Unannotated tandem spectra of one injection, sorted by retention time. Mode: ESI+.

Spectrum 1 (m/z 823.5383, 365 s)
823.5402 100
256.2365 1

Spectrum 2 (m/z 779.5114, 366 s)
779.5133 100
601.2242 1
255.2338 1

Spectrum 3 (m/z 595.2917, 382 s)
595.2910 100
580.2733 5
566.2488 3
552.2719 3
536.2746 8
535.2693 28
467.2780 5
463.2475 6
462.2468 3
461.2407 3
449.2359 3
448.2230 3
283.1551 2

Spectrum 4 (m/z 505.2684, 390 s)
505.2668 6
503.3800 21
502.3794 65
218.1236 5
162.0684 9
138.0507 17
137.0564 10
136.0529 100
124.1113 31

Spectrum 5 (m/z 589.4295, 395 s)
589.4288 100
587.5580 3
586.0425 5
558.0305 8
307.2528 3

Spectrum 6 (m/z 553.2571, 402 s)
553.2553 100
551.6342 22
550.6305 37
419.1801 5
298.3474 4
184.8876 2
164.9238 1

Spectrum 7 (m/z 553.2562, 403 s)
553.2574 100
551.6287 35
551.5704 2
550.6295 62
419.1830 5
298.3451 4

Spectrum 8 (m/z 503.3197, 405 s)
503.3172 100
501.3785 17
284.2628 7
283.2602 14
175.1528 5

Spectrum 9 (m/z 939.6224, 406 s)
939.6230 100

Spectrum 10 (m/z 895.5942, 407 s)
895.5960 100

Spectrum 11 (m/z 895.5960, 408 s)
895.5967 100

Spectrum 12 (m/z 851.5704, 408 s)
851.5718 100
849.5485 1
807.9854 1
521.1700 1
439.2538 1
327.1757 1
326.1703 1
284.2699 1
183.1517 1

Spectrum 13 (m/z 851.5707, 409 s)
851.5696 100
795.8668 1
660.2837 1
659.2841 1
520.1678 1
326.1724 1
283.2646 2
211.1437 1
70.0659 1

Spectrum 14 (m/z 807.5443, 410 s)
807.5441 100
729.1979 1
727.1983 1
659.2919 2
284.2735 1

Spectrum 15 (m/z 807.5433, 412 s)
807.5438 100
749.2064 1
747.2141 1
746.1868 1
744.2129 1
731.1944 1
729.2019 4
727.2316 1
660.2866 4
659.2913 8
581.2422 1

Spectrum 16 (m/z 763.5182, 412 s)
763.5178 100
740.2698 1
739.2651 2
721.2637 1

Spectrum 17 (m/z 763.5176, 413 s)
763.5160 100
761.4868 1
760.9894 2
760.4828 3
739.2767 1
284.2742 1

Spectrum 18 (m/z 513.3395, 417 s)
513.3399 100
455.3418 2
275.1091 16
256.2664 8
184.8882 4

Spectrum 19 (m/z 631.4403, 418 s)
631.4384 100
629.4507 7
628.4191 4
374.2326 5
332.2162 6
331.2177 20
314.2129 5
313.2047 19
302.2100 7
301.2115 23
295.1940 19
273.1059 4
207.0046 4
197.0798 4
140.0699 4

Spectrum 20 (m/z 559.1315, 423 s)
559.1321 100
541.3878 2
357.0681 4
355.0764 2
223.0611 3
184.8884 3
115.9650 2

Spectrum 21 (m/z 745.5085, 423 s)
745.5070 100
455.1529 5
357.1504 5
185.1299 5

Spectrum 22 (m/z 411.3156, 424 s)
411.3184 12
394.3180 3
393.3163 13
323.2294 3
269.1843 3
267.1750 3
250.1828 4
241.1974 3
231.1412 3
215.1438 3
214.1331 4
213.1266 4
199.1494 4
199.1131 4
192.1096 8
191.1075 75
189.1278 5
187.1503 3
187.1145 3
175.1123 12
174.0999 9
173.0963 100
171.0794 4
147.1144 5
145.1026 9
121.1031 3
109.1007 5
91.0555 3

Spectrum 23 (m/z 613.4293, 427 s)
613.4316 100
611.4218 3
354.1994 3
329.2328 3
328.2309 8
327.2322 9
283.2620 5
209.0767 3
123.0431 4

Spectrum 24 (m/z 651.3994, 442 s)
651.3997 100
649.3829 31
617.4365 6
616.4238 33
615.4211 94
614.4142 7
613.4214 7
203.0468 6
184.8920 9
142.9393 7

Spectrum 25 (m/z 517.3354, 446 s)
517.3353 100
471.1883 4
367.2387 4
363.1680 5
311.2909 6
143.0349 4

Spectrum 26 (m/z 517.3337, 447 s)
517.3339 100
515.3884 6
471.2048 9
363.1702 6
307.1111 6
143.0395 5

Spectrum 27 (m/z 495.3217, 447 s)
495.3217 100
441.2152 6
395.2443 7
311.2969 14
184.8867 5

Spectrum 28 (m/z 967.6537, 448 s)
967.6523 100
312.2958 2
311.2928 2

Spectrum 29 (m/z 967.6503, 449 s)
967.6489 100

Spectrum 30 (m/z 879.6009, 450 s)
879.6008 100
877.5860 6
311.2938 1

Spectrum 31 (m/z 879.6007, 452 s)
879.6018 100
877.5848 5
877.4419 1

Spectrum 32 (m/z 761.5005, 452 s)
761.5005 100
758.5168 4
601.4843 4
184.8916 3

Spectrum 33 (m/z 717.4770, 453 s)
717.4759 100
714.5300 2
661.4742 2
520.2651 1
431.2956 1

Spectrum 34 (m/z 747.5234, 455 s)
747.5233 100

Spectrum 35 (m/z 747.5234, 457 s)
747.5227 100
745.5137 4

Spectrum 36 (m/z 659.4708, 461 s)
659.4693 100
607.4088 7
551.3323 8
496.2811 5
495.2649 18
439.2067 4
330.2408 6
329.2429 22
297.1460 4
223.1034 4
209.0781 6

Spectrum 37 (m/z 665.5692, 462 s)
665.5705 100
663.4512 5
663.3840 2
644.5965 4
643.5852 6
627.4125 2
625.5759 2
607.3865 6
552.3228 6
551.3263 9
497.2774 3
496.2684 5
495.2674 13
439.2093 5
393.3103 2
392.3082 4
391.3053 9
373.2974 2
357.1449 2
312.3007 3
311.2968 20
283.2602 5
197.0750 2
171.0154 5
153.0045 6
137.0094 9
121.0139 11
80.9489 2

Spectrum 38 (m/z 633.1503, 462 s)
633.1501 100
631.4462 2
431.0868 1
373.0964 1
371.1009 1
361.0281 2
359.0700 2
358.0683 1
357.0660 6
356.0676 3
355.0722 4
343.0114 1
301.0571 1
300.0641 1
285.0106 1
282.0432 1
281.0498 1
268.9969 1
267.0000 2
233.0442 1
225.0476 2
223.0669 4
169.0481 1
73.0456 1

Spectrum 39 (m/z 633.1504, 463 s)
633.1479 100
631.4924 3
631.4568 2
359.0654 2
357.0678 7
356.0684 4
355.0694 5
301.0636 2
286.0074 2
282.0515 2
281.0484 3
225.0534 3
223.0645 5
165.0972 2
80.9486 2

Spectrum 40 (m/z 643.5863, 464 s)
643.5876 72
640.4099 9
626.5786 17
625.5788 28
407.2975 12
393.3067 10
392.3104 33
391.3055 96
374.2982 12
373.2969 28
172.0131 9
171.0135 48
155.0177 28
154.0020 7
153.0030 55
139.0227 5
139.0040 7
138.0108 10
137.0092 84
122.0125 17
121.0139 100
93.0733 5

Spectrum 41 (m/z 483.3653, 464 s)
483.3646 100
481.2421 4
313.2710 6
184.8897 5

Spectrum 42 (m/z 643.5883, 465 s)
643.5849 31
641.4675 15
640.4157 8
626.5779 8
625.5779 11
393.3029 7
392.3087 22
391.3070 65
374.2989 11
373.2947 24
283.2639 4
277.2131 5
184.8913 4
172.0148 11
171.0159 32
155.0187 19
154.0007 7
153.0037 51
139.0255 5
139.0062 6
138.0085 10
137.0090 61
123.0105 5
122.0121 7
121.0135 100
104.9829 4

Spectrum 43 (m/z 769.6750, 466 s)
769.6772 100
435.2766 7
357.2782 13
281.1066 7
267.0980 5
263.0958 5
229.9969 4
229.0032 8
215.9908 4
214.9824 5
213.0040 13
210.9896 11
198.9895 11
197.0122 16
196.9819 7
195.9951 8
194.9962 21
180.9806 6
180.0010 4
179.0017 21
165.9837 4
164.9865 5

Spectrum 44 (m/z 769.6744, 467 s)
769.6763 100
449.3015 7
435.2760 6
418.2791 4
357.2820 10
301.1378 4
279.0926 5
267.0870 11
247.0132 4
233.0455 4
229.0025 16
214.9853 11
214.0053 5
213.0074 12
210.9909 8
199.0063 5
197.0101 15
195.9965 7
194.9962 22
180.9920 5
179.0001 25
164.9868 8

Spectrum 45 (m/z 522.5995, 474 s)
522.5972 100
520.2690 10
519.2650 21
298.3510 4
184.8878 7
95.0864 4

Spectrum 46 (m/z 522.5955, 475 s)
522.5969 100
520.2607 11
519.2655 11
298.3502 3
270.3136 3

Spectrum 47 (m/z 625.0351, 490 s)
623.0319 17
622.0290 100
558.0172 3
540.0063 11
477.9900 4
475.9943 2
455.9886 2
393.9720 2

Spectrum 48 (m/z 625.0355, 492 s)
623.0312 17
622.0287 100
558.0178 4
540.0057 11
477.9895 4
475.9948 2
455.9871 2
393.9705 2

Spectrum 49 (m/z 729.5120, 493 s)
729.5122 100
727.9683 4
727.4981 6
687.4460 8
686.4328 41
685.4406 58
395.2993 4
184.8947 3
137.0068 5

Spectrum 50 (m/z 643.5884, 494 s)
643.5870 90
641.4228 6
641.3267 4
627.5920 4
626.5802 8
625.5751 22
408.2967 7
407.3004 10
392.3105 31
391.3077 85
374.3028 8
373.2955 25
197.0775 5
189.0746 4
171.0145 25
155.0190 29
154.0036 14
153.0040 60
139.0106 7
138.0071 9
137.0090 91
122.9940 4
122.0114 10
121.0135 100
118.9979 6

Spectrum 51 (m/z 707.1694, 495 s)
707.1689 100
705.4478 1
691.6104 1
607.3876 1
447.1265 1
431.0811 2
373.0972 1
372.1079 1
361.0245 2
360.0318 1
359.0233 2
358.0702 1
357.0690 7
356.0682 7
355.2620 1
355.0679 3
343.0136 1
341.0192 2
337.2519 1
301.0578 1
299.0659 2
285.0082 1
281.0541 2
268.9963 1
225.0608 2
224.0620 2
223.0642 3
207.0307 1
